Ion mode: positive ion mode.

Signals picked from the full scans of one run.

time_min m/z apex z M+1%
3.19 325.128 5.2e6 - -
3.19 309.098 2.9e6 1 10
3.19 272.060 1.3e6 - -
3.19 291.088 1.0e6 1 11
3.19 331.080 8.6e5 1 12
3.19 367.151 6.5e5 - -
3.19 308.102 6.1e5 - -
3.19 484.163 6.1e5 1 19
3.19 277.072 4.7e5 - -
3.22 343.130 9.3e5 - -
3.24 289.091 9.1e5 1 25
3.27 354.120 5.0e6 1 11
3.27 169.061 2.7e6 1 8
3.27 187.071 2.4e6 1 9
3.27 205.082 1.8e6 1 8
3.27 353.123 1.2e6 - -
3.27 127.039 5.5e5 - -
3.27 275.087 4.6e5 - -
3.29 185.092 1.6e7 1 9
3.29 359.075 5.4e5 1 12
3.34 113.071 1.2e7 1 6
3.37 170.081 1.9e6 1 9
3.39 127.087 2.4e6 - -
3.39 167.082 8.8e5 1 8
3.39 232.154 7.1e5 - -
3.39 398.109 6.3e5 - -
3.39 95.060 6.2e5 - -
3.42 219.097 5.1e5 - -
3.47 101.071 6.2e5 - -
3.59 118.086 1.5e6 - -
3.59 231.097 5.0e5 1 12
3.72 338.125 5.1e5 - -
3.77 215.102 4.8e5 - -
3.79 143.082 1.6e6 - -
3.87 180.087 5.5e7 1 7
3.87 157.097 9.1e6 1 7
3.87 113.071 3.2e6 - -
3.89 83.060 5.8e5 - -
3.92 162.076 7.7e5 - -
3.97 488.141 1.1e7 1 18
3.97 487.145 2.5e6 - -
3.99 125.071 1.3e6 1 6
3.99 130.050 7.9e5 - -
3.99 461.070 5.7e5 1 20
4.02 143.082 2.1e7 1 6
4.02 387.070 7.8e5 - -
4.07 381.118 1.6e6 - -
4.14 470.131 9.1e6 1 16
4.14 456.115 6.5e6 1 16
4.14 217.082 5.4e6 1 9
4.14 493.097 1.8e6 - -
4.14 257.076 1.7e6 1 12
4.14 199.071 1.7e6 - -
4.14 343.113 8.5e5 - -
4.14 335.105 7.3e5 1 20
4.14 505.168 5.1e5 - -
4.14 587.221 4.8e5 1 25
4.17 382.114 6.3e6 1 14
4.17 438.104 2.4e6 - -
4.17 469.134 2.2e6 - -
4.17 455.118 1.5e6 - -
4.17 397.113 6.3e5 - -
4.17 437.108 6.1e5 - -
4.19 426.104 2.3e6 1 14
4.21 117.085 4.8e6 1 4
4.21 166.086 1.6e6 - -
4.21 129.105 9.0e5 - -
4.24 240.071 2.1e6 1 8
4.24 469.098 1.9e6 - -
4.24 148.060 1.1e6 - -
4.24 245.026 7.9e5 - -
4.24 425.108 5.1e5 - -
4.24 424.089 5.1e5 - -
4.26 289.055 8.1e6 1 12
4.26 470.095 6.9e6 1 17
4.26 205.034 5.2e5 - -
4.29 166.086 8.9e6 - -
4.31 220.118 3.8e6 1 11
4.31 475.050 8.7e5 1 18
4.36 176.113 3.0e7 - -
4.39 398.109 2.6e6 1 17
4.39 758.567 9.2e5 1 41
4.39 511.121 5.8e5 - -
4.41 410.109 2.5e6 1 16
4.41 201.087 1.8e6 1 10
4.41 628.173 1.1e6 - -
4.41 646.220 6.2e5 1 16
4.41 784.583 5.0e5 1 52
4.44 454.134 6.7e5 - -
4.46 166.086 2.0e7 1 10
4.46 172.106 2.0e6 1 4
4.46 464.161 1.3e6 1 10
4.46 126.101 9.7e5 - -
4.46 618.146 5.7e5 1 28
4.46 628.210 5.6e5 - -
4.46 245.095 4.7e5 - -
4.49 176.113 4.2e7 1 0
4.49 129.105 1.8e7 - -
4.49 120.081 6.7e6 1 8
4.49 175.110 3.9e6 - -
4.49 128.101 1.5e6 - -
4.49 782.567 6.1e5 1 54
4.51 409.113 6.0e5 - -
4.54 166.086 1.9e7 - -
4.54 428.120 5.4e6 1 15
4.54 148.060 2.4e6 - -
4.54 427.124 1.3e6 - -
4.54 282.118 5.0e5 - -
4.56 586.200 8.4e5 - -
4.64 206.066 2.5e6 1 8
4.64 289.102 5.2e5 - -
4.76 148.061 2.7e6 - -
4.76 120.066 1.1e6 - -
4.76 231.097 5.4e5 - -
4.86 273.119 1.1e6 1 12
4.88 132.102 2.9e6 - -
4.88 139.119 2.8e6 - -
4.88 433.075 1.2e6 1 16
4.88 304.113 6.7e5 1 12
4.91 601.237 4.7e5 1 24
4.93 247.092 1.3e6 1 12
4.96 132.102 9.9e6 - -
4.96 155.082 1.2e6 1 7
5.01 173.092 3.4e7 1 8
5.08 132.102 1.7e7 - -
5.08 129.066 2.3e6 1 6
5.08 111.055 1.9e6 1 6
5.11 139.119 1.3e7 - -
5.11 542.189 1.3e6 1 24
5.11 524.178 7.0e5 1 24
5.11 549.206 6.5e5 - -
5.13 92.110 1.9e6 - -
5.16 584.199 9.3e5 - -
5.16 124.087 7.3e5 - -
5.16 616.224 4.7e5 1 29
5.18 308.097 7.8e5 - -
5.18 591.216 5.0e5 1 25
5.48 204.123 1.2e6 1 11
5.53 120.066 2.0e6 - -
5.58 304.150 3.7e6 1 13
5.58 162.076 1.9e6 - -
5.58 190.082 1.1e6 1 8
5.61 174.059 6.3e5 - -
5.63 132.102 2.0e7 1 7
5.63 311.167 2.2e6 1 7
5.66 139.119 1.7e7 - -
5.66 86.096 4.8e6 1 5
5.66 92.110 3.1e6 - -
5.71 263.076 8.8e5 1 13
5.73 83.060 6.2e5 - -
5.76 150.058 1.9e6 - -
5.76 138.116 7.9e5 - -
5.81 231.097 6.5e5 - -
5.81 392.118 5.2e5 1 18
5.83 224.076 6.1e5 - -
5.86 173.056 9.0e6 - -
5.91 292.113 6.0e6 1 12
5.91 118.086 2.2e6 - -
5.91 231.109 1.5e6 1 9
5.91 328.120 1.3e6 1 6
5.91 131.082 1.2e6 1 7
5.91 277.102 1.1e6 1 20
5.91 195.038 8.9e5 1 8
5.91 322.106 7.3e5 1 13
5.91 104.071 6.5e5 - -
5.91 192.050 5.3e5 - -
5.91 275.087 4.8e5 - -
5.93 205.097 2.7e6 - -
5.93 512.141 5.0e5 - -
5.98 102.055 1.4e7 - -
5.98 119.082 5.2e5 - -
6.01 156.072 1.9e7 - -
6.01 138.049 5.1e6 - -
6.01 188.071 2.7e6 1 11
6.01 133.032 2.7e6 - -
6.01 138.076 1.3e6 - -
6.01 216.134 8.9e5 - -
6.01 199.108 6.6e5 - -
6.03 150.058 6.5e6 1 6
6.03 155.069 8.6e5 - -
6.03 158.068 8.4e5 - -
6.03 109.063 6.8e5 - -
6.03 530.152 6.6e5 - -
6.03 84.044 5.5e5 - -
6.06 203.103 3.6e7 1 9
6.06 102.055 1.9e7 1 5
6.06 120.066 1.8e7 1 4
6.06 100.112 8.8e5 - -
6.13 119.082 7.2e5 - -
6.16 120.066 1.6e7 - -
6.16 118.086 2.6e6 - -
6.16 125.071 1.0e6 1 8
6.16 233.077 7.2e5 - -
6.16 408.113 4.8e5 - -
6.26 222.097 1.1e6 - -
6.31 159.077 2.0e6 1 6
6.33 139.119 1.6e6 - -
6.33 141.066 1.4e6 - -
6.43 102.055 1.1e7 - -
6.56 139.119 1.5e6 - -
6.56 178.123 6.2e5 1 12
6.58 176.114 2.0e6 - -
6.66 202.119 4.2e6 1 9
6.66 102.128 9.0e5 1 6
6.68 173.056 3.7e6 1 7
6.68 158.154 5.5e5 1 12
6.73 292.113 2.9e6 1 11
6.73 307.113 2.5e6 1 12
6.73 195.038 1.1e6 1 6
6.73 231.109 9.3e5 1 9
6.78 401.049 4.8e5 1 14
6.88 124.100 3.1e6 - -
6.88 77.091 7.8e5 - -
6.91 118.086 4.4e6 1 5
6.91 117.074 9.3e5 - -
6.93 174.040 1.8e6 1 7
6.96 230.186 1.9e6 1 12
6.96 70.065 8.0e5 - -
6.98 88.112 1.8e6 1 5
6.98 288.118 9.6e5 1 12
7.09 122.084 1.4e7 - -
7.09 165.051 7.2e5 1 10
7.11 170.129 7.6e5 1 7
7.14 116.071 7.7e7 - -
7.14 479.081 9.7e5 1 17
7.16 474.126 2.4e6 1 17
7.16 456.115 2.2e6 1 16
7.16 261.071 1.4e6 1 11
7.16 396.094 1.4e6 1 14
7.16 554.152 9.5e5 1 19
7.16 473.128 5.6e5 - -
7.16 572.162 5.4e5 1 26
7.16 455.118 5.1e5 - -
7.16 117.068 5.1e5 - -
7.16 687.224 4.9e5 1 35
7.16 168.069 4.8e5 - -
7.18 139.050 1.4e6 1 7
7.18 438.104 8.9e5 1 20
7.18 271.092 7.3e5 1 13
7.21 116.071 8.5e7 1 0
7.21 122.084 2.0e7 - -
7.21 117.074 4.9e6 1 2
7.21 462.124 3.3e6 1 20
7.21 364.087 2.6e6 1 13
7.21 70.065 1.8e6 1 6
7.21 347.060 1.3e6 1 15
7.21 157.061 1.2e6 1 7
7.21 405.113 6.8e5 1 17
7.21 468.137 6.3e5 1 17
7.23 120.066 3.4e6 - -
7.23 75.075 9.0e5 - -
7.23 121.081 7.7e5 - -
7.23 466.118 5.1e5 1 12
7.28 247.092 2.1e6 1 9
7.28 234.097 1.6e6 1 11
7.33 442.099 1.7e6 1 16
7.38 447.054 5.1e5 - -
7.38 127.076 5.0e5 - -
7.41 192.108 1.9e7 - -
7.41 182.081 1.0e7 1 10
7.41 174.085 3.5e6 1 1
7.41 145.100 3.2e6 - -
7.41 165.055 2.4e6 1 10
7.41 136.076 2.3e6 1 8
7.41 378.139 2.2e6 1 19
7.41 191.105 1.4e6 - -
7.41 130.068 9.5e5 - -
7.41 275.087 8.2e5 1 12
7.41 321.129 7.3e5 - -
7.41 188.101 7.0e5 - -
7.41 424.088 5.4e5 1 17
7.41 122.082 4.7e5 - -
7.43 262.092 2.0e6 1 13
7.43 454.177 1.6e6 1 11
7.43 444.149 9.7e5 1 22
7.48 263.076 1.1e7 1 11
7.48 245.065 2.7e6 1 12
7.48 189.087 2.7e6 1 8
7.51 116.071 1.8e7 - -
7.51 399.145 6.9e5 1 9
7.56 217.082 7.7e5 1 11
7.56 285.057 7.6e5 - -
7.56 104.071 6.9e5 - -
7.56 382.134 6.2e5 1 16
7.61 89.034 3.7e6 1 2
7.61 221.113 1.8e6 1 9
7.61 206.102 1.2e6 1 9
7.63 162.112 4.6e6 1 7
7.63 327.103 9.6e5 1 12
7.68 230.027 6.1e6 1 7
7.68 225.072 5.1e6 1 7
7.68 89.034 4.5e6 1 2
7.68 190.035 3.5e6 1 6
7.68 208.045 2.0e6 1 6
7.68 146.118 1.3e6 1 8
7.68 144.029 7.4e5 - -
7.71 246.001 7.6e5 - -
7.71 253.103 4.8e5 1 9
7.71 376.084 4.7e5 - -
7.76 261.083 5.5e5 - -
7.79 288.118 1.6e6 1 11
7.81 155.045 6.4e6 1 7
7.84 195.038 2.7e6 1 7
7.84 173.056 2.4e6 1 6
7.84 367.085 5.0e5 1 15
7.86 274.103 3.1e6 1 11
7.86 292.113 1.5e6 1 12
7.86 231.109 9.9e5 1 8
7.86 124.100 7.0e5 - -
7.86 207.061 6.6e5 1 7
7.86 218.113 5.5e5 - -
7.89 378.113 7.5e5 1 15
7.91 120.066 2.7e6 - -
7.91 104.071 7.9e5 - -
8.01 122.084 3.4e6 - -
8.01 250.105 1.7e6 1 10
8.01 173.092 5.2e5 - -
8.04 172.067 1.9e7 - -
8.04 166.053 1.3e7 1 6
8.04 154.044 1.3e6 - -
8.04 174.063 8.5e5 - -
8.04 171.064 8.1e5 - -
8.04 149.027 6.6e5 1 6
8.16 185.056 1.2e6 1 9
8.18 203.066 5.0e6 1 8
8.21 354.102 2.7e6 1 15
8.21 296.097 6.1e5 - -
8.23 120.066 1.9e6 - -
8.28 247.057 9.8e6 1 6
8.28 298.093 7.4e6 1 9
8.28 174.040 3.4e6 - -
8.28 297.097 1.7e6 - -
8.28 314.053 1.2e6 1 9
8.28 269.039 7.8e5 1 7
8.28 204.087 7.3e5 - -
8.28 143.045 5.4e5 - -
8.28 281.067 5.2e5 - -
8.28 173.021 4.6e5 - -
8.31 275.087 5.8e5 1 11
8.31 195.061 5.4e5 - -
8.38 303.049 2.0e6 1 9
8.38 319.023 5.5e5 - -
8.38 472.110 5.4e5 1 17
8.38 302.052 5.1e5 - -
8.41 219.097 4.9e6 1 9
8.41 257.076 2.4e6 1 11
8.41 495.139 9.3e5 1 22
8.41 252.144 5.6e5 - -
8.43 293.097 9.1e5 1 11
8.48 192.050 9.8e6 1 7
8.48 232.043 3.7e6 1 6
8.48 214.032 9.5e5 - -
8.48 250.092 6.1e5 - -
8.48 148.060 6.0e5 - -
8.48 342.060 6.0e5 - -
8.48 166.071 4.9e5 - -
8.48 268.102 4.8e5 1 13
8.50 174.040 7.1e6 1 7
8.50 209.077 1.5e6 1 8
8.50 104.071 1.5e6 - -
8.50 210.061 1.4e6 1 6
8.50 291.051 1.1e6 1 10
8.50 308.078 9.8e5 1 9
8.50 176.055 8.8e5 - -
8.50 234.077 7.1e5 - -
8.50 313.033 6.4e5 - -
8.50 146.045 4.8e5 - -
8.50 239.139 4.7e5 - -
8.53 212.095 3.1e7 1 7
8.53 165.088 2.5e7 1 1
8.53 156.077 1.4e7 - -
8.53 247.092 5.4e6 1 10
8.53 102.055 4.5e6 1 3
8.53 713.065 2.6e6 1 7
8.53 711.068 2.2e6 1 8
8.53 191.066 1.7e6 1 7
8.53 74.060 1.6e6 - -
8.53 338.050 1.2e6 - -
8.53 717.059 1.2e6 - -
8.53 709.071 1.0e6 - -
8.53 340.047 1.0e6 - -
8.53 336.053 6.2e5 - -
8.53 446.053 6.0e5 - -
8.53 270.148 5.7e5 - -
8.53 280.102 5.6e5 1 12
8.53 719.057 4.6e5 - -
8.55 120.066 2.3e7 1 4
8.55 125.076 1.0e7 - -
8.55 265.066 1.1e6 1 9
8.55 107.065 1.1e6 - -
8.55 78.067 1.0e6 - -
8.55 248.040 9.8e5 1 8
8.55 218.113 8.9e5 1 9
8.55 249.108 5.2e5 - -
8.60 165.088 2.5e7 - -
8.60 156.077 1.4e7 1 7
8.63 164.085 1.0e6 - -
8.65 104.107 7.1e6 1 5
8.65 118.079 1.8e6 - -
8.65 265.111 6.6e5 - -
